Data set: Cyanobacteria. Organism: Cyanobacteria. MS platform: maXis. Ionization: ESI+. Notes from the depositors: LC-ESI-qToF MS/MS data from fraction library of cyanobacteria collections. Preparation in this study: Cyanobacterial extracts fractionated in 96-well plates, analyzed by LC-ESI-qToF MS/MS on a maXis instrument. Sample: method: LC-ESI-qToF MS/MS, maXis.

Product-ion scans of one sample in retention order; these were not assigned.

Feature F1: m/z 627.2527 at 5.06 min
173.0913:8%, 388.9224:9%, 439.2239:7%, 459.2219:8%, 477.1936:10%, 494.2049:10%, 503.2056:14%, 504.1702:9%, 507.2080:8%, 517.1873:10%, 518.2011:8%, 520.2096:10%, 521.2156:10%, 533.2125:9%, 534.1248:9%, 540.2280:10%, 549.2130:14%, 550.2196:13%, 559.1957:8%, 566.2171:7%, 567.2227:15%, 577.2056:16%, 596.2184:9%, 607.2471:13%, 609.2385:12%, 610.2306:11%, 625.2647:12%, 627.2444:100%

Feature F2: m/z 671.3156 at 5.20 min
167.0616:34%, 285.0113:37%, 325.0574:36%, 382.2154:40%, 398.2775:74%, 399.2572:41%, 456.2438:35%, 466.1433:35%, 467.2096:34%, 534.6804:39%, 536.0941:38%, 583.2828:45%, 593.1821:52%, 593.2800:50%, 594.2344:36%, 594.2784:52%, 597.2706:41%, 603.8716:39%, 606.3373:34%, 616.0896:52%, 619.4683:39%, 622.2688:50%, 630.3292:37%, 639.2902:45%, 652.2858:38%, 653.2952:100%, 654.3129:35%, 669.2281:49%

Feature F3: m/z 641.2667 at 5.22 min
452.2090:4%, 489.2078:5%, 490.1992:7%, 506.1988:6%, 506.2293:4%, 510.2178:6%, 519.2425:4%, 521.2211:5%, 522.2507:4%, 535.2361:6%, 542.2214:4%, 545.2227:7%, 561.2150:9%, 563.2283:14%, 564.2336:11%, 565.2232:4%, 565.2581:4%, 579.2148:6%, 581.2241:4%, 589.2025:4%, 593.2377:4%, 608.2675:4%, 621.2310:5%, 622.2314:4%, 623.2471:18%, 624.2524:12%, 639.2429:53%, 641.2576:100%

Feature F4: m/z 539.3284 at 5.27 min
120.0512:7%, 144.0379:7%, 170.1248:7%, 173.1076:10%, 187.1225:6%, 194.1157:6%, 225.1231:7%, 241.1293:6%, 241.1679:7%, 242.2897:6%, 249.1123:6%, 264.1595:6%, 285.1581:9%, 302.6869:7%, 314.1820:16%, 326.2184:15%, 327.2221:11%, 329.2102:7%, 339.2049:6%, 352.1893:7%, 394.2376:25%, 394.2849:6%, 395.2396:6%, 454.2731:8%, 465.1835:7%, 480.0936:6%, 537.4432:6%, 539.3223:100%

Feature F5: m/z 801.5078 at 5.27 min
106.9506:6%, 134.0513:6%, 178.0150:6%, 234.1983:8%, 251.2120:10%, 254.1066:8%, 294.0751:6%, 336.0780:6%, 357.1557:6%, 442.2083:7%, 497.2162:6%, 523.7586:7%, 546.2874:7%, 600.3174:6%, 600.8637:7%, 607.2620:6%, 623.1226:7%, 631.7572:7%, 638.3695:6%, 669.1863:7%, 728.7402:7%, 728.8637:6%, 735.4176:7%, 735.5202:7%, 760.0488:7%, 777.7031:6%, 797.5261:6%, 801.5001:100%

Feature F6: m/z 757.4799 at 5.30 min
149.0904:4%, 181.1220:4%, 200.0726:4%, 242.2989:4%, 278.2093:4%, 279.9849:4%, 369.2588:4%, 377.2290:7%, 404.2584:10%, 406.1525:4%, 415.1464:4%, 426.2457:5%, 480.2591:6%, 503.6718:4%, 539.2301:4%, 579.1724:4%, 622.5263:4%, 631.1868:4%, 632.2423:4%, 644.9163:4%, 649.2197:4%, 675.8472:6%, 676.2146:4%, 681.4780:4%, 740.2762:5%, 754.7683:4%, 755.5413:8%, 757.4724:100%

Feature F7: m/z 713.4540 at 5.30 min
207.0492:7%, 261.1471:6%, 277.1845:8%, 303.8652:6%, 314.2073:6%, 327.1570:6%, 337.2172:7%, 342.2120:9%, 357.8819:6%, 361.2407:7%, 362.2514:6%, 379.2488:7%, 399.1953:6%, 402.8861:6%, 415.1991:8%, 443.6952:6%, 452.1702:6%, 468.2921:8%, 527.7286:6%, 535.1937:6%, 547.2925:6%, 575.2314:6%, 600.8489:7%, 635.9861:5%, 655.2162:7%, 665.1946:6%, 669.2488:6%, 713.4458:100%

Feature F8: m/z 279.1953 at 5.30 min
95.0860:4%, 109.0982:4%, 122.1032:3%, 131.0861:4%, 135.1179:4%, 141.0439:3%, 143.0816:3%, 147.1212:4%, 148.1853:4%, 151.1241:4%, 162.9718:3%, 169.9275:3%, 177.1662:4%, 188.0931:4%, 195.1402:4%, 196.9878:4%, 205.1634:4%, 207.9552:4%, 210.1653:4%, 213.0198:3%, 215.1398:3%, 217.0884:5%, 248.1018:7%, 261.2291:4%, 263.1224:5%, 277.1315:7%, 277.1763:4%, 279.1935:100%

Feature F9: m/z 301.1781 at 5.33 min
105.0673:7%, 131.0881:7%, 133.0965:6%, 137.1310:6%, 173.1313:4%, 174.1405:7%, 175.1084:6%, 183.1174:6%, 199.1163:6%, 201.1181:6%, 210.1333:7%, 211.1488:6%, 215.1833:6%, 216.1391:7%, 227.1310:11%, 229.1662:8%, 237.1552:5%, 240.9868:6%, 242.2879:5%, 258.2871:7%, 259.2784:6%, 263.1368:6%, 269.1515:6%, 279.1593:6%, 299.0685:6%, 299.2016:12%, 299.3129:6%, 301.1750:100%

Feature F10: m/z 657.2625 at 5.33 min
301.1746:13%, 495.2327:9%, 507.2054:10%, 518.1995:9%, 521.2139:11%, 523.1996:25%, 524.1981:11%, 525.2067:11%, 525.2453:11%, 534.2252:19%, 536.1970:13%, 536.2311:12%, 537.2196:10%, 539.2294:14%, 551.2243:20%, 552.2289:16%, 553.2091:22%, 555.2320:10%, 565.2359:18%, 568.2277:17%, 569.2341:27%, 570.2375:12%, 612.2642:9%, 639.2443:10%, 640.2304:18%, 655.2396:100%, 655.3729:9%, 657.2543:49%

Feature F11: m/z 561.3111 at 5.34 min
120.0903:7%, 124.1236:5%, 149.0416:6%, 163.0664:5%, 193.0714:5%, 195.1761:6%, 219.1310:5%, 221.1420:7%, 252.0957:5%, 253.2146:7%, 263.1286:9%, 279.1898:5%, 288.1626:5%, 293.2070:62%, 294.2155:13%, 301.1736:100%, 302.0990:5%, 302.1774:91%, 302.2227:5%, 302.2461:5%, 303.1774:13%, 303.2893:5%, 314.1901:7%, 330.2072:5%, 414.0801:5%, 419.2029:5%, 477.7670:5%, 561.3107:6%

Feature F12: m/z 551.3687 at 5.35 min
235.1367:1%, 237.1553:1%, 251.1285:2%, 263.1314:23%, 264.1357:5%, 265.1432:2%, 275.1960:2%, 279.1924:100%, 280.1945:21%, 281.1430:8%, 281.2008:3%, 282.1436:3%, 283.1564:2%, 287.1530:1%, 293.2081:28%, 294.2133:4%, 295.1574:32%, 296.1587:9%, 297.1677:1%, 299.1520:2%, 301.1723:1%, 313.1662:17%, 314.1713:4%, 331.1805:3%, 332.1901:1%, 519.3414:1%, 520.3331:1%, 551.3611:41%

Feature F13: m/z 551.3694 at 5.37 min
251.1313:2%, 263.1309:19%, 264.1315:3%, 265.1470:1%, 279.1934:100%, 280.1953:17%, 281.1425:6%, 281.1970:2%, 282.1431:1%, 293.2080:30%, 294.2115:6%, 295.1570:33%, 295.2126:1%, 296.1613:5%, 297.1638:1%, 299.1529:2%, 301.1741:1%, 313.1674:11%, 314.1728:2%, 551.3625:87%

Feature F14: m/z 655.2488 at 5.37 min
481.2162:4%, 495.2407:3%, 497.2206:4%, 507.2013:3%, 509.2188:5%, 518.1966:4%, 522.2224:3%, 523.1933:13%, 524.1999:8%, 524.2323:7%, 525.2131:7%, 533.2173:5%, 534.2230:3%, 535.2065:4%, 537.2437:5%, 539.2267:10%, 540.2321:9%, 541.2295:3%, 551.2247:10%, 552.2269:5%, 553.2088:15%, 554.2141:5%, 556.2268:4%, 568.2310:24%, 569.2328:10%, 570.2374:6%, 595.2180:5%, 655.2393:100%

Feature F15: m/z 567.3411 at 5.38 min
151.0213:13%, 163.0152:13%, 178.9829:10%, 179.9475:10%, 195.0062:10%, 223.0450:12%, 233.0983:16%, 279.1039:100%, 279.1913:30%, 280.1086:24%, 293.2091:16%, 294.2094:30%, 297.1143:35%, 301.1732:27%, 309.1892:12%, 311.1305:27%, 313.1729:12%, 315.1974:10%, 329.1388:31%, 330.1396:10%, 342.1450:19%, 343.1468:9%, 533.3096:15%, 535.3064:45%, 536.3062:16%, 565.2427:10%, 565.3376:12%, 567.3330:100%

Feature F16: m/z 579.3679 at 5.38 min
105.0691:17%, 146.0918:19%, 147.0822:20%, 178.9815:20%, 179.0755:16%, 199.0879:17%, 263.1120:17%, 265.1206:16%, 271.1104:21%, 279.1964:51%, 280.1979:28%, 301.1740:100%, 320.2278:25%, 321.1795:19%, 323.2181:33%, 327.1396:19%, 341.1198:16%, 354.7063:17%, 355.2238:20%, 531.6893:16%, 545.3602:19%, 557.4083:17%, 559.3782:17%, 562.3420:29%, 565.1874:17%, 576.4110:19%, 577.4045:38%, 579.3617:48%

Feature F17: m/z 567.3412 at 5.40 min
150.9813:10%, 165.0364:9%, 168.9945:10%, 178.9790:9%, 207.0782:9%, 225.0775:12%, 233.1030:14%, 277.1013:12%, 279.1035:100%, 279.1915:23%, 280.1039:15%, 293.2046:41%, 294.2095:24%, 295.1667:11%, 297.1130:31%, 301.1726:17%, 309.1318:10%, 309.2010:13%, 311.1299:43%, 312.1247:11%, 313.1719:13%, 329.1390:22%, 330.1480:11%, 342.1502:10%, 534.3069:10%, 535.3087:39%, 536.3044:17%, 565.3772:13%

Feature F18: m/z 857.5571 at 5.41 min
143.9851:2%, 261.1113:2%, 263.1317:4%, 268.2835:2%, 279.1926:2%, 295.1552:6%, 297.1302:2%, 301.1744:100%, 301.2337:2%, 302.1802:19%, 313.1699:3%, 319.1759:2%, 343.1149:3%, 345.1314:2%, 370.6554:2%, 467.2754:2%, 573.3389:4%, 574.3336:3%, 579.3589:3%, 580.3633:3%, 581.3613:3%, 581.5159:2%, 587.3602:3%, 588.2159:2%, 597.4133:2%, 604.3754:3%, 813.3567:3%, 857.5447:26%

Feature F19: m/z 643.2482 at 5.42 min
301.1766:6%, 321.2383:4%, 386.1523:4%, 469.1870:4%, 470.1789:4%, 484.2101:8%, 495.2296:4%, 510.1961:5%, 511.2334:8%, 521.2156:8%, 539.2267:5%, 540.2339:4%, 549.2413:4%, 551.3633:4%, 555.2119:5%, 556.2285:9%, 557.2330:5%, 565.2114:4%, 567.2255:5%, 583.2140:10%, 584.2186:4%, 591.2202:4%, 608.2603:7%, 623.2531:14%, 624.2461:8%, 641.2612:9%, 641.3642:5%, 643.2413:100%

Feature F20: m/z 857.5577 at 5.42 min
197.0825:3%, 270.1317:3%, 293.1707:3%, 295.1567:8%, 296.1669:4%, 301.1747:100%, 302.1792:10%, 303.1755:4%, 331.1841:3%, 362.1257:3%, 402.9613:3%, 412.2674:3%, 438.2444:3%, 477.2534:3%, 546.1746:3%, 551.3616:4%, 565.3784:3%, 573.3978:3%, 579.3566:9%, 580.3640:4%, 580.4269:3%, 600.2429:3%, 602.2292:4%, 605.3004:3%, 657.0617:4%, 683.7022:3%, 829.4649:3%, 857.5472:43%

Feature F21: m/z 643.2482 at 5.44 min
386.1533:3%, 458.2071:3%, 469.1882:7%, 470.1919:5%, 483.1980:5%, 484.2083:4%, 510.1854:6%, 511.2317:5%, 512.2388:5%, 521.2172:4%, 522.2221:8%, 539.2257:5%, 540.2310:3%, 544.2414:3%, 556.2330:12%, 557.2336:4%, 565.2045:3%, 566.2133:3%, 583.2119:4%, 591.2208:3%, 608.2570:3%, 623.2443:7%, 624.2497:3%, 625.2279:4%, 640.2480:3%, 641.2539:4%, 641.3643:3%, 643.2396:100%

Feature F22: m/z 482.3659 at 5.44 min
104.1059:100%, 125.0034:20%, 155.0141:29%, 166.0607:42%, 184.0726:62%, 185.0749:22%, 186.0807:20%, 198.0250:19%, 207.0830:26%, 210.1069:21%, 223.1290:21%, 224.1201:28%, 225.1104:27%, 245.1224:19%, 279.1938:13%, 288.1620:27%, 295.1570:19%, 296.1632:18%, 299.1884:28%, 302.2671:21%, 357.7114:20%, 387.1070:19%, 405.8024:18%, 442.3135:21%, 452.2620:31%, 466.2858:29%, 480.3570:22%, 480.7638:22%

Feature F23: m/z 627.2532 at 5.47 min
295.1597:7%, 357.1247:6%, 371.1639:11%, 472.2316:6%, 477.1979:7%, 493.2134:8%, 494.1922:9%, 503.2060:16%, 507.2063:7%, 507.2684:6%, 521.2153:10%, 533.2086:9%, 534.1357:6%, 547.2332:8%, 549.2135:28%, 550.2102:17%, 559.1971:6%, 568.2324:12%, 576.2360:8%, 577.2147:16%, 578.2199:8%, 595.2365:7%, 608.2957:7%, 609.2332:10%, 610.2354:11%, 625.2651:16%, 625.3883:57%, 627.2448:100%

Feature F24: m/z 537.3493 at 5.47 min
61.9113:1%, 103.0552:1%, 109.1059:1%, 127.0385:1%, 185.1292:1%, 203.0163:1%, 221.1358:1%, 227.0317:1%, 235.2008:1%, 259.1018:1%, 265.1611:2%, 276.0154:1%, 276.1874:1%, 278.1377:1%, 279.1924:100%, 280.1963:18%, 280.9508:1%, 281.1962:3%, 301.1610:1%, 313.1808:1%, 424.0821:1%, 446.2174:1%, 469.2003:1%, 495.3394:1%, 504.3410:1%, 526.5668:1%, 535.3837:3%

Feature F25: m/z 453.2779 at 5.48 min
107.0924:8%, 189.1642:6%, 198.0543:21%, 201.0558:5%, 219.1101:6%, 235.1306:7%, 257.0683:5%, 263.1315:6%, 269.7131:8%, 280.2007:8%, 286.9776:6%, 295.1518:11%, 299.1680:6%, 303.1434:6%, 321.6625:9%, 326.9779:6%, 349.2365:7%, 373.1770:10%, 376.2012:8%, 377.1631:7%, 396.2454:8%, 428.1700:7%, 450.2211:5%, 450.2904:9%, 451.2864:6%, 453.2724:100%

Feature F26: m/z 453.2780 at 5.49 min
157.1028:7%, 171.0239:5%, 195.1010:6%, 198.0493:6%, 199.0208:6%, 259.1758:5%, 268.1174:6%, 278.2322:5%, 283.0132:5%, 295.1712:6%, 298.0952:5%, 321.1454:5%, 340.0773:8%, 357.6932:5%, 371.1659:5%, 375.2410:5%, 381.7148:7%, 415.2594:5%, 438.3030:4%, 439.3453:6%, 450.2376:7%, 450.2841:16%, 451.2171:5%, 451.2918:5%, 451.4420:5%, 453.2715:100%

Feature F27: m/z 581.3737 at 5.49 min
109.0581:53%, 181.0093:64%, 189.1616:60%, 221.0857:54%, 239.1516:61%, 246.1179:54%, 252.0924:61%, 263.1382:63%, 283.0299:64%, 327.2265:57%, 393.2800:61%, 410.2253:76%, 413.7358:67%, 419.2884:54%, 420.3282:60%, 453.7115:89%, 466.2179:57%, 466.2651:54%, 470.2317:56%, 480.2411:100%, 509.2717:66%, 519.2445:57%, 560.7128:81%, 563.4401:57%, 565.3638:57%, 571.3287:61%, 579.1668:54%, 579.2099:56%

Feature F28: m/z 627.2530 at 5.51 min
493.1914:1%, 494.1893:2%, 495.2030:2%, 503.2051:4%, 504.1831:2%, 505.1966:1%, 517.1882:1%, 521.2144:3%, 522.2237:2%, 523.2322:1%, 524.2365:1%, 533.2184:2%, 534.2220:1%, 539.2274:2%, 549.2130:10%, 550.2149:6%, 551.2169:2%, 560.1924:1%, 567.2281:2%, 568.2293:6%, 569.2281:2%, 577.2084:6%, 578.2106:2%, 595.2202:2%, 609.2355:7%, 610.2372:3%, 611.2378:2%, 627.2451:100%

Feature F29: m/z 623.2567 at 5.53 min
493.1825:9%, 494.1940:11%, 495.2052:19%, 495.2558:10%, 503.2088:38%, 504.1790:23%, 505.1924:9%, 507.2060:12%, 510.2403:9%, 518.1980:9%, 521.2139:44%, 522.2204:15%, 523.2242:13%, 531.1992:9%, 533.2153:31%, 535.1931:15%, 536.2043:10%, 539.2249:9%, 540.2262:11%, 549.2112:100%, 550.2253:9%, 551.2202:14%, 566.2100:16%, 568.2274:49%, 577.2066:69%, 581.2260:15%, 595.2172:28%, 609.2333:47%

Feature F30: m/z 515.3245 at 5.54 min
139.1521:67%, 151.1483:71%, 178.1024:54%, 188.1120:61%, 194.1376:49%, 201.0193:56%, 205.0264:49%, 213.0951:52%, 220.9407:49%, 233.2273:49%, 245.2694:56%, 247.1400:87%, 260.1283:52%, 263.2351:100%, 315.1920:55%, 327.2446:50%, 331.1808:54%, 371.2537:91%, 389.2740:60%, 392.2230:60%, 423.2509:50%, 446.1674:57%, 472.1153:54%, 495.2292:72%, 496.4435:61%, 503.1578:55%, 513.3340:51%, 513.7444:57%
